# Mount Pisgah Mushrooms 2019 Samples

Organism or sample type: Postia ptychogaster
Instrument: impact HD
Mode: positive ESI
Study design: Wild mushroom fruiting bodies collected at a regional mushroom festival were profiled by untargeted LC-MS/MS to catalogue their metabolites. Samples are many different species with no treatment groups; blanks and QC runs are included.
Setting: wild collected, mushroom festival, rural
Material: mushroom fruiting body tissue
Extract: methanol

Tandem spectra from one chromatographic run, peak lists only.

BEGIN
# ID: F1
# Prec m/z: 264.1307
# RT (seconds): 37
Product m/z	relative abundance
70.0350	0.05
71.0550	0.05
82.9869	0.05
84.0135	0.06
96.0150	0.06
97.0014	0.29
98.9799	0.09
126.0304	0.09
132.0219	0.05
136.0392	0.11
140.0831	0.08
144.0440	0.07
145.0772	0.05
157.0151	0.07
158.0236	0.36
166.1027	0.09
171.1056	0.05
172.0406	0.24
172.1092	0.04
184.1148	0.07
190.0527	0.36
228.1075	1.00
229.1083	0.05
246.1186	0.89
247.1225	0.06
264.1310	0.14
END

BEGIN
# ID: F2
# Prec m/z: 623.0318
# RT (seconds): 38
Product m/z	relative abundance
289.9318	0.06
329.9480	0.04
331.9432	0.09
351.9507	0.07
353.9468	0.04
393.9635	0.20
413.9720	0.09
415.9654	0.13
455.9832	0.16
457.9772	0.05
475.9901	0.18
477.9855	0.34
540.0042	0.89
541.0073	0.11
558.0145	0.25
559.0187	0.04
623.0309	1.00
END

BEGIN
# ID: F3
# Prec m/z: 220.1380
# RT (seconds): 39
Product m/z	relative abundance
86.0325	0.07
86.0691	0.07
90.0303	0.04
97.0264	0.04
97.9955	0.05
98.9809	0.04
110.0341	0.06
112.9970	0.08
114.0294	0.05
122.9816	0.05
128.0457	0.13
130.0978	0.06
131.0594	0.05
132.0175	0.04
140.9964	0.06
142.0999	0.27
145.0778	0.04
146.0589	0.62
148.9912	0.05
158.9468	0.04
175.0697	0.04
184.1140	0.26
202.0942	0.05
202.1251	1.00
END

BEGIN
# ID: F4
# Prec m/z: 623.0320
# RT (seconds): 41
Product m/z	relative abundance
125.9672	0.04
269.9232	0.04
287.9363	0.04
289.9302	0.08
291.9262	0.04
331.9421	0.10
351.9509	0.07
353.9459	0.04
373.9583	0.04
393.9641	0.19
413.9706	0.12
415.9680	0.15
455.9819	0.20
457.9765	0.06
475.9903	0.17
477.9851	0.38
540.0035	1.00
541.0082	0.11
558.0163	0.30
623.0311	0.97
END

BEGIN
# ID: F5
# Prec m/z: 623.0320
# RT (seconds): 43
Product m/z	relative abundance
269.9231	0.04
289.9326	0.05
290.9162	0.05
291.9263	0.05
331.9461	0.10
351.9514	0.07
353.9459	0.05
373.9568	0.05
393.9629	0.24
413.9703	0.16
415.9665	0.12
455.9817	0.19
457.9792	0.06
475.9890	0.21
477.9860	0.35
478.9798	0.04
540.0040	0.95
541.0064	0.12
558.0156	0.35
623.0319	1.00
END

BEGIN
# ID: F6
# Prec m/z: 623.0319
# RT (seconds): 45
Product m/z	relative abundance
269.9240	0.05
289.9298	0.05
331.9440	0.10
333.9408	0.04
351.9535	0.08
353.9473	0.04
373.9575	0.04
393.9631	0.23
395.9571	0.05
413.9695	0.12
415.9666	0.12
455.9826	0.17
457.9781	0.06
475.9899	0.19
477.9852	0.36
540.0042	0.93
541.0094	0.09
558.0149	0.27
623.0311	1.00
END

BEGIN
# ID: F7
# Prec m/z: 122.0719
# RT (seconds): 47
Product m/z	relative abundance
77.0080	0.49
78.0091	0.05
79.0243	0.27
80.0223	0.06
81.0013	0.03
95.0212	0.19
103.0273	0.72
104.0311	0.07
105.0188	0.38
105.0435	1.00
106.0467	0.14
END

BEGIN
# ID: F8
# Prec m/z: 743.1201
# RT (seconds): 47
Product m/z	relative abundance
105.0435	0.16
122.0722	0.13
622.0280	1.00
623.0330	0.13
624.0322	0.03
END

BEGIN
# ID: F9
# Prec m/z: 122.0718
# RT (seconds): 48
Product m/z	relative abundance
77.0089	0.57
78.0102	0.07
79.0247	0.49
80.0250	0.12
95.0218	0.30
96.0169	0.04
103.0275	0.85
104.0326	0.04
105.0185	0.41
105.0437	1.00
106.0204	0.06
106.0459	0.10
END

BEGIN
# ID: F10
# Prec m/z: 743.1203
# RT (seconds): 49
Product m/z	relative abundance
105.0430	0.12
122.0713	0.12
540.0008	0.02
622.0288	1.00
623.0342	0.12
624.0367	0.02
END

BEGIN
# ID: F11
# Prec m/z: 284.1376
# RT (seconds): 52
Product m/z	relative abundance
79.0255	0.08
86.0678	0.07
105.0435	1.00
106.0479	0.08
110.0453	0.09
134.0723	0.26
175.1000	0.05
180.0446	0.04
248.1137	0.21
266.1262	0.52
END

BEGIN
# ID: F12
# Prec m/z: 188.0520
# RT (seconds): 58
Product m/z	relative abundance
91.0258	0.19
115.0287	0.39
116.0357	0.07
117.0335	0.15
118.0402	1.00
119.0423	0.05
127.0301	0.02
128.0284	0.03
141.0321	0.03
142.0422	0.24
143.0505	0.79
144.0215	0.03
144.0576	0.32
146.0375	0.22
155.0363	0.04
170.0402	0.08
188.0494	0.02
END

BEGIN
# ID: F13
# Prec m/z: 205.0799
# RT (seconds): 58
Product m/z	relative abundance
91.0264	0.07
115.0287	0.20
116.0318	0.02
117.0333	0.13
118.0400	1.00
119.0427	0.05
130.0410	0.14
132.0572	0.30
142.0422	0.23
143.0498	0.41
144.0217	0.02
144.0578	0.45
145.0420	0.02
145.0621	0.04
146.0378	0.93
147.0415	0.06
155.0386	0.05
159.0713	0.14
160.0554	0.03
170.0397	0.19
188.0519	0.15
END

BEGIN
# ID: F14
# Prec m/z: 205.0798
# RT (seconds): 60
Product m/z	relative abundance
91.0255	0.07
115.0293	0.16
116.0298	0.03
117.0333	0.12
118.0400	1.00
119.0438	0.05
127.0294	0.02
130.0412	0.11
132.0580	0.26
142.0426	0.17
143.0504	0.32
144.0576	0.44
145.0636	0.03
146.0376	0.85
147.0413	0.07
155.0387	0.03
159.0710	0.13
160.0553	0.03
170.0405	0.12
188.0524	0.13
END

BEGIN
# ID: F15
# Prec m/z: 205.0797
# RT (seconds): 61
Product m/z	relative abundance
84.9305	0.07
91.0245	0.03
115.0283	0.10
117.0335	0.06
118.0402	1.00
119.0432	0.10
130.0410	0.13
131.0480	0.04
132.0579	0.29
133.0596	0.03
142.0423	0.17
143.0493	0.40
144.0575	0.42
146.0378	0.43
147.0417	0.06
158.0952	0.05
159.0711	0.08
160.0704	0.03
170.0405	0.16
188.0517	0.14
END

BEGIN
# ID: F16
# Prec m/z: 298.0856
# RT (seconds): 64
Product m/z	relative abundance
105.0433	0.24
126.0020	0.03
136.0386	1.00
137.0414	0.06
155.0658	0.02
164.0719	0.15
165.0764	0.05
262.0933	0.06
280.1039	0.07
END

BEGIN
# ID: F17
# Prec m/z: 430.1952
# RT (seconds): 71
Product m/z	relative abundance
127.0082	0.13
132.0825	0.06
199.0522	0.06
309.1159	0.65
310.1227	0.17
327.1273	1.00
328.1328	0.23
329.1166	0.06
368.1863	0.07
386.2032	0.32
388.2173	0.08
END

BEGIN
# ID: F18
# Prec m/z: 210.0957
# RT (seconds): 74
Product m/z	relative abundance
84.9306	0.15
94.0013	0.52
94.0363	0.07
95.0066	0.06
98.0342	0.06
112.0137	1.00
113.0173	0.06
121.9987	0.50
140.0105	0.66
140.9396	0.06
154.0549	0.06
158.9480	0.08
END

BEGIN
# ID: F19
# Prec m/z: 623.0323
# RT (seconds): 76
Product m/z	relative abundance
289.9315	0.04
331.9435	0.07
351.9498	0.07
353.9435	0.04
373.9547	0.04
393.9627	0.15
413.9701	0.10
415.9665	0.09
455.9826	0.13
457.9772	0.06
475.9877	0.19
477.9847	0.31
478.9824	0.04
540.0041	0.82
541.0093	0.09
558.0162	0.27
623.0326	1.00
END

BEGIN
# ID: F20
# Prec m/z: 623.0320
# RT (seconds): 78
Product m/z	relative abundance
289.9293	0.04
291.9281	0.04
331.9445	0.08
351.9490	0.06
393.9640	0.16
413.9704	0.12
415.9659	0.09
455.9815	0.14
475.9894	0.16
477.9858	0.32
540.0043	0.81
541.0052	0.07
558.0154	0.25
623.0322	1.00
END

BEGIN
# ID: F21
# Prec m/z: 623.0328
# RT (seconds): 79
Product m/z	relative abundance
289.9314	0.05
331.9442	0.08
351.9532	0.06
353.9478	0.04
393.9642	0.16
413.9704	0.11
415.9662	0.08
455.9820	0.15
457.9796	0.06
475.9890	0.19
477.9853	0.31
540.0048	0.80
541.0083	0.08
558.0157	0.26
623.0314	1.00
END

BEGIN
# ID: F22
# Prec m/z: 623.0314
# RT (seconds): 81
Product m/z	relative abundance
289.9310	0.04
331.9446	0.09
351.9515	0.06
373.9569	0.05
393.9642	0.18
413.9707	0.10
415.9670	0.11
455.9831	0.17
457.9785	0.04
475.9894	0.18
477.9854	0.27
478.9816	0.04
540.0038	0.79
541.0077	0.09
558.0149	0.28
623.0325	1.00
END

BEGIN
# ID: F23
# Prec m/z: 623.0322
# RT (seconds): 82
Product m/z	relative abundance
289.9304	0.04
290.9165	0.04
331.9447	0.09
351.9507	0.05
393.9635	0.19
413.9699	0.09
415.9664	0.12
455.9829	0.15
457.9796	0.04
475.9892	0.18
477.9854	0.33
540.0037	0.79
541.0051	0.09
558.0148	0.24
623.0315	1.00
END

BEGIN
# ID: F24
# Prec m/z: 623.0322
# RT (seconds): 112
Product m/z	relative abundance
289.9302	0.05
331.9432	0.09
351.9518	0.07
393.9648	0.18
413.9712	0.12
415.9691	0.10
455.9816	0.16
457.9773	0.05
475.9900	0.18
477.9845	0.30
540.0045	0.87
541.0069	0.09
558.0145	0.25
623.0320	1.00
END

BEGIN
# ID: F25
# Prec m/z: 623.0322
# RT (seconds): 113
Product m/z	relative abundance
269.9212	0.04
289.9328	0.06
331.9439	0.09
351.9518	0.09
353.9488	0.05
393.9640	0.20
413.9700	0.13
415.9666	0.09
455.9821	0.18
457.9780	0.06
475.9880	0.16
477.9843	0.37
540.0035	0.93
541.0089	0.11
558.0152	0.33
623.0316	1.00
END

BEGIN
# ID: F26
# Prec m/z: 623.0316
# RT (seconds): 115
Product m/z	relative abundance
287.9344	0.04
289.9315	0.06
331.9454	0.10
351.9507	0.08
393.9640	0.18
395.9588	0.04
413.9695	0.11
415.9682	0.09
455.9837	0.17
457.9805	0.06
475.9896	0.20
477.9850	0.30
540.0041	0.91
541.0077	0.10
558.0160	0.28
623.0310	1.00
END

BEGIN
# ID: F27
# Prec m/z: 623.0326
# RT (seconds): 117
Product m/z	relative abundance
289.9305	0.05
331.9431	0.07
333.9414	0.04
351.9534	0.06
393.9653	0.18
413.9699	0.12
415.9669	0.11
455.9839	0.15
457.9784	0.05
475.9907	0.17
477.9864	0.26
540.0044	0.85
541.0061	0.09
558.0150	0.26
623.0322	1.00
END

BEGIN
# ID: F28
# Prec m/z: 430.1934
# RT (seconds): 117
Product m/z	relative abundance
86.0679	0.06
127.0066	0.26
222.0670	0.11
291.1076	0.11
292.1040	0.05
309.1150	0.78
310.1178	0.26
327.1271	1.00
328.1306	0.13
329.1247	0.11
343.1225	0.07
368.2041	0.05
386.1991	0.31
387.2089	0.07
END

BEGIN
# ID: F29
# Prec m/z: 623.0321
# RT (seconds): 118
Product m/z	relative abundance
289.9301	0.06
290.9171	0.04
331.9432	0.10
351.9528	0.06
393.9640	0.17
395.9628	0.04
413.9709	0.11
415.9678	0.12
455.9830	0.17
475.9893	0.17
477.9857	0.32
540.0040	0.93
541.0049	0.08
558.0155	0.25
623.0309	1.00
END

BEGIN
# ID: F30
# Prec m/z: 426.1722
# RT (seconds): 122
Product m/z	relative abundance
130.9785	0.03
177.0368	0.06
185.1074	0.03
221.0653	1.00
222.0693	0.14
291.1042	0.04
309.1167	0.15
327.1272	0.10
386.2053	0.03
426.1696	0.05
END

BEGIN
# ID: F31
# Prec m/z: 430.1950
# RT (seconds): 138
Product m/z	relative abundance
116.0460	0.05
127.0089	0.11
129.0780	0.04
142.1022	0.05
143.0585	0.09
177.0282	0.05
217.0990	0.05
291.1041	0.08
309.1182	0.69
310.1179	0.16
327.1281	1.00
328.1294	0.23
329.1253	0.06
368.1880	0.12
386.2058	0.48
387.2041	0.10
END

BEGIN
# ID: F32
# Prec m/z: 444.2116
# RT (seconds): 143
Product m/z	relative abundance
124.9922	0.04
127.0081	0.10
143.0047	0.17
153.0244	0.04
198.0701	0.06
214.1185	0.04
231.0836	0.04
263.1080	0.04
265.0874	0.04
291.1031	0.17
292.1038	0.06
309.1165	1.00
310.1174	0.26
311.1140	0.07
321.0887	0.04
323.1345	0.04
327.1269	0.05
341.1416	0.77
342.1436	0.17
343.1386	0.05
345.1327	0.10
353.1083	0.04
357.1367	0.06
368.1927	0.18
369.2026	0.04
400.2160	0.14
401.2159	0.05
404.2125	0.10
END

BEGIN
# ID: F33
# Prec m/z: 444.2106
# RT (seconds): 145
Product m/z	relative abundance
93.0425	0.02
124.9925	0.07
127.0079	0.11
129.0079	0.02
143.0054	0.14
175.0978	0.03
183.0951	0.02
291.1052	0.13
309.1155	0.78
310.1189	0.12
311.1130	0.06
312.1223	0.03
323.1294	0.08
325.1152	0.03
327.1258	0.06
341.1437	1.00
342.1467	0.22
343.1401	0.07
345.1374	0.12
357.1349	0.09
358.1380	0.03
367.1245	0.04
368.1956	0.09
385.1328	0.03
386.2020	0.08
400.2201	0.26
401.2210	0.05
404.2121	0.13
END

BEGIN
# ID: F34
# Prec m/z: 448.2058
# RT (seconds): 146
Product m/z	relative abundance
87.0709	0.05
121.0769	0.07
124.9913	0.21
125.9976	0.07
127.0073	0.10
143.0049	1.00
144.0078	0.06
145.0016	0.06
149.0745	0.05
161.0157	0.05
185.0835	0.06
265.0841	0.07
291.1062	0.13
309.1179	0.08
310.1181	0.10
311.1206	0.07
327.1269	0.31
328.1287	0.07
341.1412	0.06
342.1458	0.12
345.1386	0.70
346.1392	0.12
347.1382	0.07
386.2022	0.31
387.2038	0.14
388.2045	0.05
404.2158	0.87
405.2183	0.15
END

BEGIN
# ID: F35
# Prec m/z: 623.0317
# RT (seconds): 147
Product m/z	relative abundance
269.9224	0.05
289.9311	0.06
331.9453	0.09
333.9402	0.04
351.9513	0.08
353.9463	0.05
393.9628	0.19
395.9626	0.04
413.9713	0.12
415.9668	0.11
455.9817	0.17
457.9791	0.06
475.9898	0.20
477.9851	0.30
540.0034	0.85
541.0090	0.09
558.0157	0.28
623.0317	1.00
END

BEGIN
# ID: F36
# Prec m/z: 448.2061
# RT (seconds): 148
Product m/z	relative abundance
121.0775	0.12
124.9928	0.42
125.9972	0.07
132.0799	0.05
137.0113	0.08
143.0049	1.00
144.0074	0.08
145.0214	0.09
157.1147	0.13
169.0439	0.06
189.0589	0.06
242.1319	0.09
265.0947	0.06
291.1064	0.06
292.0890	0.07
320.1613	0.09
327.1250	0.36
328.1307	0.20
342.1441	0.09
343.1461	0.06
345.1374	0.69
346.1437	0.19
347.1373	0.09
386.2051	0.44
387.2037	0.05
404.2161	0.74
405.2123	0.16
406.2153	0.09
END

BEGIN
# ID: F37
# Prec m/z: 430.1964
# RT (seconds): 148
Product m/z	relative abundance
86.0676	0.05
121.0756	0.08
124.9930	0.38
136.0521	0.06
143.0047	0.72
144.0060	0.06
163.0142	0.06
163.0546	0.05
171.1297	0.07
185.0736	0.08
185.1477	0.08
187.0961	0.06
203.0824	0.06
205.1050	0.06
210.0940	0.13
236.0729	0.07
254.0894	0.10
255.0288	0.05
265.0845	0.07
291.1018	0.12
309.1139	0.24
311.1260	0.07
327.1263	0.71
328.1270	0.18
329.1249	0.08
386.2032	1.00
387.2077	0.22
388.2232	0.06
END

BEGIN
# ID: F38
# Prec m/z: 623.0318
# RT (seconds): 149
Product m/z	relative abundance
125.9665	0.05
269.9231	0.05
289.9328	0.05
290.9128	0.04
331.9436	0.11
333.9393	0.04
351.9526	0.06
353.9446	0.05
373.9589	0.04
393.9653	0.19
395.9590	0.05
413.9719	0.13
415.9648	0.11
455.9843	0.18
457.9777	0.05
475.9893	0.19
477.9851	0.36
540.0037	0.91
541.0075	0.09
558.0159	0.28
623.0312	1.00
END

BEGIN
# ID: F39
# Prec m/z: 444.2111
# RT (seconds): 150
Product m/z	relative abundance
86.0679	0.05
98.9502	0.04
120.0667	0.04
124.9945	0.11
127.0077	0.11
140.0450	0.08
143.0045	0.15
157.1117	0.04
161.0191	0.04
162.0558	0.04
219.1185	0.04
291.1028	0.13
309.1154	1.00
310.1152	0.11
311.1152	0.10
323.1342	0.04
324.1357	0.04
327.1216	0.04
341.1448	0.74
342.1467	0.15
343.1341	0.04
344.1432	0.04
345.1390	0.09
368.1917	0.17
386.2040	0.06
400.2184	0.22
401.2188	0.05
404.2085	0.13
END

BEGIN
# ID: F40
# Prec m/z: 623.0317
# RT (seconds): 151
Product m/z	relative abundance
287.9335	0.04
289.9320	0.06
290.9145	0.05
291.9248	0.04
331.9440	0.13
351.9497	0.09
353.9473	0.05
393.9644	0.24
413.9698	0.16
415.9658	0.16
455.9849	0.16
457.9791	0.07
475.9903	0.21
477.9841	0.37
540.0035	0.96
541.0071	0.11
558.0157	0.33
623.0318	1.00
END

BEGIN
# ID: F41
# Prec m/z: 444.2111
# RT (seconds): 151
Product m/z	relative abundance
124.9918	0.03
127.0085	0.06
143.0046	0.07
157.0354	0.02
185.0794	0.02
185.1105	0.03
199.1637	0.02
201.1053	0.02
219.0124	0.02
263.1058	0.03
291.1017	0.05
309.0761	0.02
309.1145	0.44
310.1182	0.07
311.1127	0.02
323.1295	0.04
337.1947	0.03
341.1428	1.00
342.1457	0.17
343.1399	0.06
345.1393	0.03
357.1409	0.09
358.1466	0.02
385.1407	0.03
386.2065	0.03
400.2162	0.20
401.2195	0.06
404.2117	0.02
END

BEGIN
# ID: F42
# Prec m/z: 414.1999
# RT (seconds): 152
Product m/z	relative abundance
121.0767	0.05
127.0085	1.00
128.0102	0.05
129.0047	0.04
143.0054	0.03
145.0206	0.26
186.0868	0.18
293.1206	0.03
311.1321	0.55
312.1347	0.12
313.1283	0.03
370.2078	0.53
371.2110	0.13
372.2049	0.04
END

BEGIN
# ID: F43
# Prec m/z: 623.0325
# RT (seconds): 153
Product m/z	relative abundance
289.9315	0.05
291.9281	0.04
331.9433	0.09
351.9521	0.07
393.9644	0.17
413.9720	0.12
415.9672	0.11
455.9826	0.17
457.9770	0.06
475.9909	0.17
477.9856	0.30
540.0034	0.90
541.0101	0.09
558.0154	0.29
623.0328	1.00
END

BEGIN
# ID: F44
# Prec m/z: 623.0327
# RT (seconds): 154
Product m/z	relative abundance
269.9229	0.05
289.9305	0.06
290.9156	0.04
291.9249	0.04
331.9464	0.11
333.9389	0.04
351.9507	0.09
353.9477	0.05
393.9645	0.21
413.9703	0.13
415.9675	0.13
455.9825	0.19
457.9832	0.05
475.9883	0.20
477.9854	0.42
540.0040	0.93
541.0069	0.09
558.0135	0.31
623.0322	1.00
END

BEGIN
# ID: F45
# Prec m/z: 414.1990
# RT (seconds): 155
Product m/z	relative abundance
121.0758	0.04
127.0083	1.00
128.0107	0.06
129.0057	0.05
145.0203	0.23
186.0872	0.17
293.1193	0.03
311.1315	0.76
312.1351	0.12
313.1270	0.04
327.1274	0.03
370.2075	0.63
371.2101	0.16
372.2084	0.04
END

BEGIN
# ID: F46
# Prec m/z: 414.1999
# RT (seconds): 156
Product m/z	relative abundance
121.0752	0.03
127.0081	1.00
128.0112	0.09
129.0051	0.03
145.0216	0.23
146.0234	0.02
171.0045	0.02
186.0865	0.12
311.1310	0.47
312.1331	0.09
313.1336	0.04
370.2063	0.44
371.2120	0.08
372.2137	0.04
END

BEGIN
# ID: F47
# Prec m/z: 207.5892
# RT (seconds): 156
Product m/z	relative abundance
79.0240	0.09
83.0570	0.07
84.9352	0.06
99.9935	0.09
105.0429	0.07
121.0770	0.14
124.9933	0.08
127.0080	1.00
128.0106	0.07
149.0724	0.06
151.0908	0.06
152.9916	0.06
163.0131	0.05
164.0209	0.13
171.0034	0.08
186.0882	0.37
188.0804	0.05
END

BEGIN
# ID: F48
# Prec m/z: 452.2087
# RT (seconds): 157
Product m/z	relative abundance
120.0561	0.03
123.0542	0.03
136.0385	0.33
258.1205	0.04
276.1332	0.52
277.1367	0.12
320.1615	1.00
321.1634	0.19
322.1700	0.03
452.2100	0.13
END

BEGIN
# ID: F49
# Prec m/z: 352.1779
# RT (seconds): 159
Product m/z	relative abundance
72.0511	0.24
86.0687	0.05
91.0241	0.06
119.0221	0.05
119.0369	0.06
119.0599	0.05
120.0559	0.43
121.0588	0.05
132.0783	0.05
136.0529	1.00
137.0577	0.17
140.0441	0.06
143.0957	0.06
159.0925	0.15
166.0652	0.37
167.0686	0.06
187.0905	0.05
193.0833	0.04
207.0943	0.08
235.0909	0.06
253.1012	0.18
265.1394	0.05
322.1628	0.19
349.1646	0.06
352.1787	0.06
END

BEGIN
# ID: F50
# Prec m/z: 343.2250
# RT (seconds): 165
Product m/z	relative abundance
70.0356	0.59
86.0668	0.37
95.0567	0.28
105.0429	0.27
110.0480	0.35
112.0595	0.29
116.0464	1.00
133.0760	0.65
148.9884	0.27
158.0693	0.44
175.1008	0.41
227.0586	0.24
273.1033	0.29
294.0842	0.30
343.2239	0.45
END

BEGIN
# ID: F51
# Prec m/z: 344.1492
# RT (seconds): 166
Product m/z	relative abundance
70.0342	0.10
86.0666	0.13
105.0446	0.07
140.0438	0.06
169.0027	0.05
187.1243	0.05
203.0435	0.06
229.1397	0.05
344.1489	1.00
END
